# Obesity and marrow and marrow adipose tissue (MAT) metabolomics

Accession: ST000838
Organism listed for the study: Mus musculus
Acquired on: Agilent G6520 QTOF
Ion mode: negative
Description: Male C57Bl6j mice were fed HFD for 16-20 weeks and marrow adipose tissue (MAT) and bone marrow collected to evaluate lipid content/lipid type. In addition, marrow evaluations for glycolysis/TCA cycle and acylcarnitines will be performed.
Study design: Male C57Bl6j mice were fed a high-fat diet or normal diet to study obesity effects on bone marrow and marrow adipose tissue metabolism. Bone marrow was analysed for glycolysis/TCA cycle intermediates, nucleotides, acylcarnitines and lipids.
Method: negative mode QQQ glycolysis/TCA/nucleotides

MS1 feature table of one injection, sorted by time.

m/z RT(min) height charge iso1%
332.9 30.12 3.6e2 - -
339.2 30.12 2.8e2 - -
282.3 30.13 4.0e2 - -
329.1 30.13 3.3e2 - -
155.9 30.13 2.8e2 - -
231.0 30.18 6.0e2 - -
664.3 30.25 2.9e2 - -
134.9 30.27 9.6e2 - -
169.0 30.27 7.6e2 - -
415.2 30.27 3.4e2 - -
212.9 30.27 3.4e2 - -
473.3 30.27 3.4e2 - -
170.8 30.28 8.1e2 - -
289.1 30.28 2.9e2 - -
181.0 30.30 5.0e2 - -
727.4 30.30 3.4e2 - -
543.3 30.30 3.1e2 - -
671.3 30.30 2.9e2 - -
357.0 30.30 2.7e2 - -
257.9 30.32 8.0e2 - -
505.3 30.32 4.9e2 - -
331.1 30.32 4.0e2 - -
341.0 30.32 3.2e2 - -
456.8 30.33 4.3e2 - -
460.2 30.33 4.1e2 - -
332.9 30.33 3.4e2 - -
381.0 30.35 6.8e2 - -
445.2 30.35 4.7e2 - -
388.1 30.37 3.3e2 - -
111.0 30.37 3.0e2 - -
293.2 30.38 5.4e2 - -
168.9 30.38 3.7e2 - -
347.1 30.38 3.2e2 - -
663.3 30.38 2.9e2 - -
311.2 30.40 8.1e2 - -
277.0 30.42 3.4e2 - -
398.9 30.45 3.6e2 - -
458.2 30.45 2.7e2 - -
403.0 30.48 4.2e2 - -
440.9 30.48 3.7e2 - -
473.3 30.50 3.8e2 - -
445.2 30.50 3.4e2 - -
251.0 30.50 3.4e2 - -
635.4 30.50 3.1e2 - -
446.2 30.52 4.6e2 - -
231.0 30.52 2.7e2 - -
531.3 30.55 4.0e2 - -
297.1 30.62 3.7e2 - -
169.0 30.63 8.3e2 - -
277.1 30.65 4.9e2 - -
490.3 30.65 3.8e2 - -
329.0 30.67 7.0e2 - -
293.2 30.67 4.2e2 - -
124.0 30.67 4.1e2 - -
289.0 30.68 5.6e2 - -
261.1 30.68 4.4e2 - -
505.3 30.68 3.5e2 - -
367.9 30.71 5.0e2 - -
371.9 30.71 4.8e2 - -
332.9 30.73 3.8e2 - -
502.3 30.73 3.7e2 - -
527.3 30.73 3.7e2 - -
372.9 30.73 2.5e2 - -
274.0 30.75 6.0e2 - -
250.0 30.75 3.4e2 - -
249.2 30.75 3.4e2 - -
214.9 30.75 2.9e2 - -
398.9 30.76 3.4e2 - -
445.2 30.78 3.8e2 - -
171.1 30.81 4.2e2 - -
297.2 30.81 3.8e2 - -
170.8 30.83 9.0e2 - -
309.1 30.83 6.5e2 - -
329.1 30.83 4.3e2 - -
543.3 30.83 4.0e2 - -
381.0 30.83 3.4e2 - -
131.0 30.86 3.3e2 - -
372.9 30.88 4.3e2 - -
444.9 30.88 2.4e2 - -
275.1 30.93 2.9e2 - -
169.0 30.95 7.1e2 - -
293.2 30.96 3.8e2 - -
291.1 30.96 3.2e2 - -
339.0 30.98 6.0e2 - -
433.3 30.98 4.1e2 - -
171.1 30.98 3.4e2 - -
171.1 30.98 2.3e2 - -
181.0 31.00 3.9e2 - -
381.0 31.05 4.8e2 - -
367.9 31.05 4.6e2 - -
136.9 31.05 3.5e2 - -
395.9 31.05 3.3e2 - -
261.0 31.06 3.3e2 - -
445.2 31.06 3.2e2 - -
332.9 31.06 3.2e2 - -
289.1 31.06 2.9e2 - -
504.3 31.08 2.8e2 - -
663.3 31.10 2.8e2 - -
444.9 31.10 2.5e2 - -
440.9 31.11 3.2e2 - -
291.1 31.11 2.7e2 - -
339.0 31.13 6.6e2 - -
277.0 31.16 3.2e2 - -
311.2 31.18 6.8e2 - -
293.2 31.18 4.3e2 - -
430.9 31.18 4.3e2 - -
231.0 31.21 3.9e2 - -
297.1 31.21 3.1e2 - -
313.9 31.23 4.3e2 - -
136.9 31.25 4.8e2 - -
534.8 31.26 4.7e2 - -
259.9 31.28 4.7e2 - -
274.0 31.30 5.1e2 - -
212.9 31.30 3.8e2 - -
635.4 31.31 3.3e2 - -
381.0 31.33 6.7e2 - -
181.0 31.33 3.4e2 - -
430.9 31.33 3.3e2 - -
177.0 31.33 2.8e2 - -
329.1 31.36 4.0e2 - -
433.3 31.36 3.7e2 - -
293.2 31.38 4.1e2 - -
341.0 31.38 3.1e2 - -
261.0 31.39 6.0e2 - -
309.1 31.41 3.8e2 - -
339.0 31.43 5.4e2 - -
331.1 31.43 4.4e2 - -
171.1 31.46 3.7e2 - -
233.1 31.48 4.0e2 - -
502.3 31.48 3.8e2 - -
289.1 31.48 2.8e2 - -
311.2 31.49 5.8e2 - -
397.9 31.49 3.6e2 - -
663.3 31.51 3.9e2 - -
136.9 31.51 3.8e2 - -
265.1 31.53 5.3e2 - -
231.0 31.53 4.1e2 - -
131.0 31.54 4.0e2 - -
473.3 31.54 3.7e2 - -
530.3 31.54 3.1e2 - -
350.9 31.56 4.4e2 - -
381.0 31.56 4.4e2 - -
527.3 31.56 4.3e2 - -
261.0 31.58 5.5e2 - -
274.0 31.58 3.7e2 - -
395.9 31.59 4.4e2 - -
269.2 31.59 3.8e2 - -
357.0 31.59 3.7e2 - -
235.9 31.59 3.1e2 - -
329.1 31.61 4.9e2 - -
111.0 31.61 3.5e2 - -
311.2 31.64 7.8e2 - -
297.1 31.64 2.7e2 - -
635.4 31.66 3.2e2 - -
381.0 31.68 3.9e2 - -
277.0 31.68 3.2e2 - -
136.9 31.69 3.1e2 - -
397.9 31.74 3.9e2 - -
251.0 31.76 4.0e2 - -
433.3 31.76 3.4e2 - -
472.2 31.78 4.6e2 - -
208.1 31.78 3.1e2 - -
504.3 31.78 2.9e2 - -
297.1 31.78 2.9e2 - -
326.1 31.78 2.6e2 - -
309.1 31.83 4.2e2 - -
505.3 31.83 3.8e2 - -
339.0 31.84 6.7e2 - -
517.3 31.84 3.3e2 - -
329.1 31.86 4.2e2 - -
171.1 31.86 3.8e2 - -
403.0 31.86 3.2e2 - -
371.9 31.88 4.6e2 - -
502.3 31.88 3.5e2 - -
474.2 31.88 2.9e2 - -
412.8 31.89 3.6e2 - -
331.0 31.93 5.4e2 - -
433.3 31.94 4.5e2 - -
275.0 31.98 3.8e2 - -
372.9 31.98 2.9e2 - -
635.4 31.98 2.8e2 - -
311.2 31.99 6.2e2 - -
289.1 31.99 2.9e2 - -
274.0 32.01 5.3e2 - -
231.0 32.01 3.8e2 - -
233.1 32.01 3.6e2 - -
350.9 32.04 3.8e2 - -
430.9 32.06 3.2e2 - -
335.9 32.09 4.8e2 - -
251.0 32.09 3.8e2 - -
367.9 32.09 3.3e2 - -
261.0 32.11 4.8e2 - -
357.0 32.11 4.6e2 - -
380.9 32.11 4.5e2 - -
136.9 32.11 4.2e2 - -
332.9 32.14 4.0e2 - -
181.0 32.16 3.9e2 - -
502.3 32.17 3.9e2 - -
463.3 32.19 4.7e2 - -
395.9 32.19 3.5e2 - -
517.3 32.22 3.5e2 - -
274.0 32.24 5.7e2 - -
211.9 32.26 2.9e2 - -
281.2 32.27 9.1e2 - -
311.2 32.27 6.8e2 - -
261.0 32.27 3.4e2 - -
112.0 32.27 2.8e2 - -
331.1 32.29 4.0e2 - -
329.1 32.29 3.6e2 - -
397.9 32.29 3.2e2 - -
251.0 32.29 3.0e2 - -
430.9 32.31 4.0e2 - -
297.1 32.31 3.1e2 - -
293.2 32.32 5.9e2 - -
445.2 32.32 3.4e2 - -
357.0 32.32 3.1e2 - -
248.0 32.34 5.4e2 - -
171.1 32.36 3.0e2 - -
339.0 32.37 4.3e2 - -
274.0 32.39 4.9e2 - -
285.1 32.39 2.8e2 - -
348.9 32.41 3.9e2 - -
398.9 32.41 3.6e2 - -
490.3 32.41 2.6e2 - -
112.1 32.42 3.5e2 - -
445.2 32.44 3.1e2 - -
261.0 32.46 5.4e2 - -
329.1 32.46 4.4e2 - -
505.3 32.46 2.8e2 - -
311.2 32.47 5.8e2 - -
473.3 32.47 2.9e2 - -
332.9 32.49 5.2e2 - -
442.9 32.51 4.9e2 - -
339.0 32.52 5.2e2 - -
136.9 32.52 4.6e2 - -
517.3 32.52 3.1e2 - -
502.3 32.54 5.5e2 - -
233.1 32.54 4.0e2 - -
285.1 32.54 3.0e2 - -
297.1 32.56 3.4e2 - -
153.9 32.57 4.0e2 - -
171.1 32.61 5.6e2 - -
337.9 32.61 5.0e2 - -
403.0 32.62 4.1e2 - -
269.2 32.64 5.5e2 - -
371.9 32.64 3.2e2 - -
381.0 32.65 5.0e2 - -
259.9 32.69 3.0e2 - -
431.0 32.70 3.4e2 - -
261.0 32.72 5.6e2 - -
181.0 32.72 4.9e2 - -
412.8 32.72 3.8e2 - -
177.0 32.72 3.8e2 - -
291.1 32.74 2.8e2 - -
367.9 32.75 3.0e2 - -
311.2 32.77 7.7e2 - -
241.2 32.77 4.6e2 - -
585.3 32.77 2.6e2 - -
395.9 32.79 3.1e2 - -
193.1 32.80 3.5e2 - -
415.2 32.80 3.2e2 - -
169.0 32.82 7.6e2 - -
131.0 32.82 4.1e2 - -
329.1 32.82 4.0e2 - -
293.2 32.82 3.5e2 - -
463.3 32.85 3.6e2 - -
111.0 32.85 3.2e2 - -
297.1 32.87 3.2e2 - -
339.0 32.89 6.4e2 - -
486.3 32.89 4.1e2 - -
277.0 32.89 2.4e2 - -
372.1 32.90 3.1e2 - -
513.3 32.92 3.0e2 - -
474.8 32.94 3.8e2 - -
663.3 32.94 2.7e2 - -
329.1 32.95 4.6e2 - -
265.1 32.95 4.0e2 - -
341.0 32.97 3.9e2 - -
171.1 32.99 5.0e2 - -
331.1 32.99 2.9e2 - -
281.2 33.00 9.8e2 - -
208.1 33.00 3.6e2 - -
311.2 33.02 7.6e2 - -
111.0 33.02 3.6e2 - -
233.1 33.04 2.7e2 - -
261.0 33.05 4.3e2 - -
181.0 33.05 3.9e2 - -
275.0 33.05 3.9e2 - -
517.3 33.05 3.3e2 - -
339.0 33.07 6.3e2 - -
259.9 33.07 4.7e2 - -
332.9 33.07 3.8e2 - -
372.9 33.10 2.8e2 - -
282.3 33.12 4.8e2 - -
381.0 33.12 3.9e2 - -
231.0 33.12 3.8e2 - -
513.3 33.14 3.2e2 - -
403.0 33.15 3.3e2 - -
274.0 33.17 6.7e2 - -
397.9 33.17 3.5e2 - -
277.0 33.20 3.1e2 - -
251.0 33.22 3.1e2 - -
527.3 33.27 4.2e2 - -
253.2 33.28 6.5e2 - -
311.1 33.28 4.0e2 - -
112.1 33.28 3.7e2 - -
431.0 33.30 3.2e2 - -
208.1 33.30 2.9e2 - -
241.2 33.32 3.9e2 - -
233.1 33.32 2.8e2 - -
339.0 33.33 5.3e2 - -
381.0 33.33 3.3e2 - -
311.1 33.35 4.7e2 - -
367.9 33.37 3.5e2 - -
231.0 33.38 5.1e2 - -
261.0 33.40 4.0e2 - -
529.3 33.42 5.1e2 - -
171.1 33.42 5.0e2 - -
293.2 33.42 4.0e2 - -
329.1 33.43 5.2e2 - -
472.2 33.45 4.1e2 - -
131.0 33.45 3.5e2 - -
513.3 33.45 2.9e2 - -
430.9 33.47 3.4e2 - -
199.0 33.48 5.4e2 - -
177.0 33.48 3.0e2 - -
261.0 33.50 5.0e2 - -
253.2 33.50 4.9e2 - -
153.9 33.50 3.4e2 - -
249.1 33.52 9.4e2 - -
313.9 33.52 3.2e2 - -
111.0 33.55 3.6e2 - -
357.0 33.55 2.8e2 - -
181.0 33.57 4.5e2 - -
297.1 33.57 3.0e2 - -
261.1 33.65 5.0e2 - -
397.9 33.65 3.7e2 - -
282.3 33.65 3.6e2 - -
350.9 33.65 3.2e2 - -
502.3 33.65 3.1e2 - -
231.0 33.65 2.7e2 - -
313.9 33.68 3.3e2 - -
339.0 33.70 5.6e2 - -
381.0 33.70 3.7e2 - -
474.8 33.70 3.0e2 - -
155.9 33.72 3.3e2 - -
293.2 33.73 4.0e2 - -
253.2 33.75 4.6e2 - -
177.0 33.75 3.6e2 - -
341.0 33.75 3.2e2 - -
157.1 33.77 2.9e2 - -
585.3 33.78 3.3e2 - -
311.2 33.82 7.2e2 - -
250.0 33.82 3.9e2 - -
285.1 33.82 2.6e2 - -
517.3 33.83 3.9e2 - -
233.1 33.85 3.3e2 - -
297.1 33.85 3.0e2 - -
253.2 33.87 6.2e2 - -
329.1 33.87 3.8e2 - -
403.0 33.87 3.8e2 - -
442.9 33.88 3.8e2 - -
171.1 33.91 5.1e2 - -
513.3 33.91 3.5e2 - -
261.0 33.95 5.5e2 - -
265.1 33.95 5.2e2 - -
241.2 33.96 5.9e2 - -
486.3 33.98 4.5e2 - -
309.1 33.98 4.0e2 - -
348.9 33.98 3.6e2 - -
431.0 33.98 3.2e2 - -
337.9 34.00 3.8e2 - -
250.0 34.00 3.6e2 - -
415.2 34.01 3.0e2 - -
311.2 34.03 6.8e2 - -
261.0 34.03 3.8e2 - -
177.0 34.03 3.7e2 - -
381.0 34.05 4.0e2 - -
157.1 34.05 2.7e2 - -
274.0 34.06 4.5e2 - -
131.0 34.06 4.5e2 - -
282.3 34.06 4.1e2 - -
339.0 34.08 6.3e2 - -
275.0 34.10 3.6e2 - -
277.0 34.10 3.5e2 - -
249.1 34.11 9.3e2 - -
397.9 34.16 4.9e2 - -
339.0 34.16 4.9e2 - -
274.0 34.16 4.4e2 - -
332.9 34.18 3.7e2 - -
335.9 34.20 4.8e2 - -
326.0 34.20 3.4e2 - -
474.8 34.20 3.2e2 - -
253.2 34.21 5.5e2 - -
381.0 34.21 4.1e2 - -
199.2 34.23 3.6e2 - -
372.9 34.23 3.3e2 - -
403.0 34.25 3.9e2 - -
265.1 34.26 4.0e2 - -
311.1 34.28 6.5e2 - -
